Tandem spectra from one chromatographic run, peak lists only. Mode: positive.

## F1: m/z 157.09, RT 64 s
M/Z I(rel)
93.062 3
94.968 3
96.952 8
98.970 2
101.068 3
110.981 15
112.968 8
113.978 3
115.003 10
115.941 3
121.015 6
124.966 9
128.994 12
138.933 100
140.065 5

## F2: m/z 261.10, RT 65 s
M/Z I(rel)
123.018 3
156.024 4
189.192 2
197.161 3
199.951 2
201.082 7
203.038 3
205.147 3
215.200 10
217.037 6
218.186 6
219.032 100
225.147 6
228.221 2
231.953 5
233.242 11
243.032 46
246.150 4

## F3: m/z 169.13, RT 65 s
M/Z I(rel)
80.961 4
85.036 3
97.111 5
107.124 3
109.033 9
110.063 7
111.021 28
112.916 3
123.024 16
123.932 4
125.093 8
125.922 9
126.971 35
133.055 12
137.088 3
139.132 6
141.126 18
148.996 2
151.006 100
152.073 15

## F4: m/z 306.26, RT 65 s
M/Z I(rel)
110.862 4
165.128 15
178.104 7
179.201 5
190.163 12
191.833 4
197.119 7
202.256 5
214.984 7
216.934 9
223.993 5
228.159 6
229.925 6
234.997 5
244.058 7
245.096 12
246.198 9
249.982 6
258.167 12
260.158 16
261.109 9
263.970 15
264.850 9
270.026 20
275.115 5
277.973 9
287.992 46
289.017 100

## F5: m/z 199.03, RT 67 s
M/Z I(rel)
68.984 9
71.980 6
78.874 8
80.876 17
82.980 23
84.873 5
92.978 9
94.908 13
96.965 29
100.036 10
107.019 15
110.921 12
113.990 9
121.149 20
125.040 10
128.089 6
142.154 4
152.949 49
155.010 7
156.964 6
157.917 100
163.200 14
171.013 8
178.210 12
180.053 7
181.068 61
182.107 5
187.054 8

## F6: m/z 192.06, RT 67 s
M/Z I(rel)
118.904 11
119.846 2
122.020 2
136.013 7
146.114 4
148.090 2
149.124 2
149.928 22
150.933 100
156.133 12
160.935 2
164.059 16
165.193 4
171.976 2
174.004 29
175.020 9
180.038 11
182.805 2

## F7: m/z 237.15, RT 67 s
M/Z I(rel)
93.043 2
147.083 2
148.888 4
155.956 3
165.143 3
169.109 2
175.026 4
177.131 9
178.085 4
191.048 19
193.003 16
194.938 25
195.906 100
200.869 9
206.979 4
209.082 31
213.813 20
216.183 12
216.824 5
218.963 75
220.184 11
221.099 3
225.158 4
226.898 3
227.965 2

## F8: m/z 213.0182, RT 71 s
M/Z I(rel)
95.054 3
121.070 3
125.014 4
166.199 4
166.832 100
168.869 24
170.111 3
171.038 6
171.866 27
177.147 7
184.942 16
186.128 2
193.998 7
194.993 43
213.016 14

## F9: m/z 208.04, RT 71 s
M/Z I(rel)
95.903 2
111.112 3
121.089 2
125.142 2
144.951 2
146.167 2
151.156 5
161.179 3
162.121 8
163.172 3
164.065 23
166.052 15
166.999 100
180.147 22
180.961 11
184.963 11
186.900 11
188.987 5
190.054 58
196.885 7
199.195 2
203.183 3
205.896 3

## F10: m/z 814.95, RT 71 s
M/Z I(rel)
385.199 27
498.944 8
592.761 37
667.323 25
668.934 32
685.064 23
740.781 20
754.148 24
760.080 77
768.824 64
776.521 27
780.010 100
792.329 52
796.024 15

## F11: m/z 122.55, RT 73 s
M/Z I(rel)
79.011 3
94.009 7
95.077 4
99.983 2
101.983 100
103.909 63
111.130 20

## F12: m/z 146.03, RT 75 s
M/Z I(rel)
72.969 2
84.087 8
86.082 7
88.065 7
95.041 5
100.009 19
103.039 2
103.957 100
104.908 61
114.101 9
117.865 9
118.884 3
122.134 10
124.981 93
128.003 57
128.946 29
133.848 37
137.079 7

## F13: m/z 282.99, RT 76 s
M/Z I(rel)
217.095 2
224.870 2
237.001 4
238.959 6
241.013 4
241.848 100
246.962 2
250.234 2
259.773 12
261.946 5
264.165 3
265.002 12
270.839 2

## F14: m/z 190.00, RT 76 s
M/Z I(rel)
81.997 5
84.027 5
95.925 6
102.016 7
105.040 3
107.920 4
119.967 3
123.829 9
131.972 7
135.857 3
144.011 45
144.871 3
146.176 8
147.005 9
148.044 32
148.882 100
154.004 4
157.027 4
160.088 7
161.072 9
162.067 53
163.054 12
166.862 17
168.867 36
171.030 21
171.851 98
172.973 34
174.957 3

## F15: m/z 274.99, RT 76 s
M/Z I(rel)
203.261 2
206.886 100
215.159 3
229.052 3
231.001 4
232.027 4
232.941 2
233.876 16
256.215 3
256.917 12
262.858 3

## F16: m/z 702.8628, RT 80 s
M/Z I(rel)
362.704 4
430.788 44
498.592 12
566.719 100
634.654 32

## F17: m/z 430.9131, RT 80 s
M/Z I(rel)
226.910 14
294.758 14
362.825 100

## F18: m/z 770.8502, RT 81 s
M/Z I(rel)
362.762 4
430.744 11
498.728 27
566.669 27
634.689 100
702.559 78
703.109 2

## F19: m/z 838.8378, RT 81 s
M/Z I(rel)
430.802 8
498.703 4
566.686 25
634.718 16
702.593 100
770.597 40

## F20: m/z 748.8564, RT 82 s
M/Z I(rel)
408.894 3
430.784 7
476.721 10
544.699 12
566.559 3
612.635 100
680.080 3
680.651 33

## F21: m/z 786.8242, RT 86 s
M/Z I(rel)
378.854 3
430.772 3
446.769 7
514.668 31
566.759 4
582.730 23
634.626 4
650.504 100
702.581 9
718.561 72

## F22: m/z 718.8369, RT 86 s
M/Z I(rel)
378.900 3
430.506 2
446.791 39
566.782 4
582.664 100
634.823 4
650.527 30

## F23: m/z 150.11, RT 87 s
M/Z I(rel)
87.958 6
113.896 11
131.961 100

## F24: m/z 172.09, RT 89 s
M/Z I(rel)
89.001 3
89.965 2
112.000 2
114.038 1
115.998 1
125.912 56
126.970 1
128.080 1
130.115 7
130.902 2
140.002 2
142.068 3
144.069 4
150.866 3
153.949 14
154.912 7
156.143 2
163.097 6
172.092 100

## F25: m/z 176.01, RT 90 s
M/Z I(rel)
107.989 3
111.948 4
114.074 3
126.929 2
128.092 2
130.005 10
130.941 3
131.860 25
139.950 8
144.004 2
146.035 14
148.025 5
154.838 7
158.004 100
159.025 11
166.047 3
166.825 14

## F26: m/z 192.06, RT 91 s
M/Z I(rel)
118.016 16
119.032 5
132.118 2
141.937 3
143.164 2
144.091 5
146.180 4
149.968 9
151.008 9
156.148 4
162.087 9
164.182 4
174.040 100
174.863 4
182.953 21

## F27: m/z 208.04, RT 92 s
M/Z I(rel)
160.112 2
162.006 3
164.209 2
165.963 3
166.944 100
178.130 3
184.912 31
190.008 19
191.031 3
196.076 2
199.188 5

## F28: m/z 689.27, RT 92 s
M/Z I(rel)
249.152 12
467.201 14
491.213 12
509.140 16
527.174 85
531.043 12
546.645 12
547.155 11
552.713 10
593.026 15
598.708 24
599.316 15
635.426 20
642.753 24
645.396 10
646.307 24
649.604 10
652.555 29
653.395 11
658.347 16
666.172 17
666.820 41
667.761 15
670.752 100
671.285 79
672.012 35
674.091 13
680.142 10

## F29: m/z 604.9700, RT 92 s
M/Z I(rel)
476.265 8
487.318 15
493.228 16
495.485 14
496.685 21
507.172 18
524.493 11
526.225 19
532.314 11
538.326 10
555.862 12
556.706 17
559.038 21
561.275 12
564.392 10
565.375 9
566.484 24
568.912 9
571.818 22
574.906 11
580.738 14
586.084 38
587.204 100
589.388 9
592.311 8
595.043 25
595.877 40
596.931 17

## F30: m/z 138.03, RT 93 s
M/Z I(rel)
68.890 8
71.946 6
81.946 10
91.902 5
93.897 3
95.962 91
96.975 24
109.015 3
110.010 37
111.021 21
117.945 5
119.997 100
121.062 26
122.057 11
124.022 15
128.839 17

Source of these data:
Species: Ircinia campana
Instrument: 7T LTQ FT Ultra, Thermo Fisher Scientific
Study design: Dissolved organic matter in reef seawater was profiled to test how sponge metabolism changes its composition. Seawater entering (inhalant) and exiting (exhalent) two Caribbean sponge species was compared with off reef seawater.
Method: reverse phase LC, positive ESI, FT-ICR
Setting: near-shore hard bottom reef
Material: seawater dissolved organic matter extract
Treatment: inhalant reef water
Study: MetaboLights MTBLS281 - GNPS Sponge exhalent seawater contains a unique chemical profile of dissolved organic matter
